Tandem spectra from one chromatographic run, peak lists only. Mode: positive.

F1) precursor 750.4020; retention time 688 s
{"mz": [158.9663,200.9521,223.0903,226.9498,265.9573,287.0364,294.9360,339.0293,352.9009,362.9304,404.9534,430.9690,435.2805,479.2497,479.8685,480.9372,556.7998,572.8536,577.4052,593.3860,617.5413,709.3832,710.3904,711.3786,712.3892,713.4318,747.5217,748.6413],
 "intensity": [18.80,14.32,10.89,38.45,11.32,10.89,17.94,16.24,12.82,13.04,10.89,11.75,10.89,10.25,11.11,11.96,11.11,11.32,16.03,10.89,10.25,100.00,58.74,40.60,15.81,18.80,16.03,10.68]}

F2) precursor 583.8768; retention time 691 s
{"mz": [107.9671,134.9963,158.9595,158.9814,159.9641,174.9329,174.9566,175.9530,219.0993,225.1170,226.1184,226.9526,228.9553,239.0958,242.9398,243.9466,267.1215,270.9832,277.1506,288.1208,293.1727,313.0230,377.3174,381.2902,427.2191,427.2480,469.3480,582.3674],
 "intensity": [22.18,22.18,41.72,18.80,18.04,17.66,22.18,30.83,13.16,15.42,22.18,100.00,15.04,27.44,18.42,15.42,14.66,20.68,18.42,15.42,16.92,21.42,14.28,15.04,13.90,14.28,16.54,20.68]}

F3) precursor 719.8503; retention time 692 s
{"mz": [134.9989,158.9682,174.9442,175.9569,198.9558,200.9539,226.9529,242.9255,243.9438,244.9725,265.9575,294.9379,311.0162,311.9330,311.9576,336.9339,337.9353,363.9205,378.8271,378.9258,379.9146,387.2674,430.9070,447.9124,456.2355,489.8799,605.8008,651.3629],
 "intensity": [11.94,16.17,12.20,14.06,11.94,15.65,100.00,14.06,18.57,12.73,12.73,12.47,12.20,14.86,14.32,14.59,13.79,20.42,15.12,35.28,16.44,14.06,14.86,14.59,15.92,15.65,11.94,13.53]}

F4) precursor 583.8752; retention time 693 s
{"mz": [107.9664,158.9634,216.9134,223.1301,226.9522,230.9655,242.9365,243.9421,244.9635,245.1096,259.9370,294.9424,311.9330,313.0235,351.1045,380.2383,381.2441,381.2907,396.9378,411.2513,432.0709,457.3329,459.1306,495.4146,580.6934,581.3362,581.3813],
 "intensity": [18.73,41.89,12.38,11.74,100.00,12.70,12.38,40.94,14.28,15.23,17.46,13.01,12.06,15.23,5.08,11.74,8.89,26.66,5.40,9.52,14.60,12.38,17.46,10.47,8.57,12.06,18.09]}

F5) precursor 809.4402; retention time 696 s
{"mz": [150.1266,151.1310,158.9666,184.0689,200.9525,201.9469,224.1675,226.9520,227.9554,240.0589,247.0843,294.9357,315.1837,335.7865,401.9311,404.9246,439.8553,460.1689,472.9056,474.8331,495.4825,498.8950,582.8884,605.9148,673.7955,685.4375,807.5687,809.4432],
 "intensity": [46.29,11.40,13.26,11.16,37.67,10.93,11.16,30.93,13.95,12.32,12.09,14.88,12.09,10.00,11.16,39.31,11.40,10.70,25.34,13.02,16.98,14.88,10.24,9.53,10.70,14.88,11.16,100.00]}

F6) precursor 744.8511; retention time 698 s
{"mz": [158.9635,200.9521,201.9548,202.9481,226.9541,294.9308,311.0080,320.8628,336.9285,337.9276,338.9638,349.9295,360.8618,363.9229,385.1735,404.9137,407.9068,434.7706,446.8859,472.9003,484.9922,514.8901,543.3118,609.4877,648.8284,674.5979,703.4554,742.6212],
 "intensity": [12.43,78.52,12.71,17.52,20.34,14.12,13.84,11.87,100.00,15.54,14.12,15.82,14.40,15.54,11.87,27.95,12.71,13.84,18.08,43.51,14.12,15.82,16.94,13.84,12.43,17.52,20.90,18.64]}

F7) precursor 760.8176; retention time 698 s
{"mz": [158.9621,218.9191,226.9507,286.9020,294.9414,319.1504,362.9237,392.9221,404.9235,420.8852,422.8862,424.9424,430.9203,431.8997,438.8885,462.8806,472.8949,488.8798,489.8990,490.8642,498.9062,541.9349,556.8708,557.8740,619.8341,624.8783,634.8876,757.3527],
 "intensity": [16.61,14.54,100.00,19.58,21.36,13.65,19.29,21.96,14.54,32.35,16.32,16.61,44.21,14.54,17.21,18.99,23.74,25.51,14.54,21.07,16.03,14.83,32.35,33.84,14.83,17.50,15.14,15.43]}

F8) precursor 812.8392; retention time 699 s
{"mz": [150.1272,151.1276,158.9669,177.0468,200.9456,226.9480,264.9454,294.9414,336.9243,401.9378,404.9165,413.2610,430.9127,470.9358,472.8941,474.9443,498.9081,511.9094,521.8452,538.7924,540.8937,582.8786,608.8687,608.8827,617.0907,703.8052,809.4507,810.4432],
 "intensity": [100.00,28.42,12.40,13.70,24.04,43.68,12.92,32.30,25.83,20.15,19.90,14.47,16.80,12.40,35.91,17.57,13.70,13.44,12.92,12.92,24.80,13.44,16.28,12.15,13.18,12.40,34.38,16.02]}

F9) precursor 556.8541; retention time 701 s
{"mz": [129.9859,158.9631,181.0810,197.9730,200.9501,215.9777,216.9201,218.9211,222.8906,226.9512,227.9492,228.9539,240.9813,265.9664,282.9403,284.9155,294.9344,298.9097,301.1055,302.1147,305.2429,325.0352,329.1455,336.1909,396.8951,446.3225,497.2285,553.4318],
 "intensity": [14.94,38.72,11.28,14.03,30.49,12.19,70.75,28.66,14.94,100.00,11.89,14.03,16.16,14.94,20.12,11.58,17.99,20.42,12.50,12.50,13.11,14.33,12.81,11.28,12.81,10.36,14.03,10.67]}

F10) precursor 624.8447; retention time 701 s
{"mz": [129.9882,158.9621,200.9494,207.0950,216.9220,217.9417,218.9196,226.9484,227.9612,243.9314,252.9620,265.9652,285.9039,336.9247,338.3509,351.1987,352.8980,366.8888,370.1131,378.8939,393.3151,399.1821,401.1926,423.3341,424.8874,563.3874,621.4827,622.3512],
 "intensity": [16.71,27.95,52.59,13.07,38.92,12.16,15.50,100.00,12.46,13.38,19.75,14.89,10.94,14.89,10.94,10.33,18.54,16.11,11.85,15.50,15.81,9.73,12.16,10.03,12.46,13.38,10.94,10.94]}

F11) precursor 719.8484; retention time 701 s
{"mz": [90.9748,108.9459,158.9641,175.9572,200.9525,216.9255,226.9502,242.9502,243.9402,259.9093,310.9286,311.9377,327.8974,362.9301,381.2373,383.1631,393.3191,394.8796,404.9083,430.9085,446.8854,456.8443,536.8256,567.2581,586.3182,608.8762,715.9678,717.4276],
 "intensity": [13.95,13.16,17.10,19.47,14.21,14.73,100.00,13.42,59.47,12.89,20.79,13.95,15.78,13.42,13.16,14.21,13.42,13.95,16.05,16.05,15.00,14.48,17.10,13.95,13.68,15.78,15.53,13.16]}

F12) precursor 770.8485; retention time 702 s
{"mz": [158.9695,184.0717,185.0748,200.9500,209.0822,226.9516,227.9576,257.0719,294.9394,319.1393,336.9310,362.9282,363.9224,396.8961,403.9408,430.9117,431.9108,464.9000,498.8894,558.8679,574.8687,632.8174,641.8558,703.4364,703.5895,729.4946,732.9064,768.6648],
 "intensity": [7.66,7.95,6.36,6.79,6.65,100.00,6.93,6.93,29.47,7.51,14.31,38.31,6.50,6.65,8.24,25.00,7.23,7.95,8.09,7.95,6.36,7.37,7.81,9.39,6.50,7.37,7.81,6.65]}

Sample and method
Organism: Acropora yongei
MS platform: maXis
Study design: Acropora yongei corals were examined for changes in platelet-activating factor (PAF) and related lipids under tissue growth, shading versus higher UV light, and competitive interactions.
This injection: material: coral tissue extract; method: C18 UPLC, positive ESI, maXis Q-TOF; extract: 70% methanol
Data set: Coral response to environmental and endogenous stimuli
